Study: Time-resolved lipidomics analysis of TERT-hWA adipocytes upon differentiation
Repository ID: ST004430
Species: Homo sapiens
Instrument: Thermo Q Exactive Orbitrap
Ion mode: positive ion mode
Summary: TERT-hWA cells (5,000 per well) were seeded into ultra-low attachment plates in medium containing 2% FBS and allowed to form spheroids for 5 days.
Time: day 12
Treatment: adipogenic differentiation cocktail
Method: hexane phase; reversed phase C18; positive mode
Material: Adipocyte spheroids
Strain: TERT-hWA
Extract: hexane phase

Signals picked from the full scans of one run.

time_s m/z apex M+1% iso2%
1960 990.7891 1.2e5 - -
1960 909.8020 1.2e5 - -
1960 1016.7954 1.1e5 - -
1960 773.8295 1.1e5 - -
1960 358.2511 1.1e5 - -
1960 844.7940 1.1e5 - -
1960 406.9530 1.1e5 - -
1960 875.8101 1.1e5 56 -
1960 1050.7909 1.0e5 - -
1960 610.9157 9.2e4 - -
1960 1118.7793 9.0e4 - -
1960 943.7968 8.3e4 - -
1960 1126.7640 7.8e4 - -
1960 740.8398 6.6e4 - -
1960 400.9036 6.2e4 - -
1960 414.1836 6.0e4 - -
1963 346.0099 1.3e5 - -
1963 1058.7771 8.1e4 - -
1963 283.2135 6.8e4 - -
1966 393.2289 4.2e4 - -
1966 504.2664 3.1e4 - -
1968 271.0333 2.2e5 - -
1968 252.1601 3.5e4 - -
1968 285.0490 3.2e4 - -
1971 355.0123 7.2e4 - -
1971 578.8459 6.5e4 - -
1971 646.8333 5.5e4 - -
1971 782.8085 4.5e4 - -
1971 714.8211 4.4e4 - -
1971 314.0981 4.1e4 - -
1971 850.7966 3.5e4 - -
1971 918.7849 2.8e4 - -
1971 580.8410 2.8e4 - -
1971 359.0077 2.6e4 - -
1971 613.8850 2.6e4 - -
1971 648.8281 2.3e4 - -
1971 916.7834 1.6e4 - -
1973 442.8707 1.0e5 - -
1973 306.8954 9.5e4 - -
1973 374.8830 7.5e4 - -
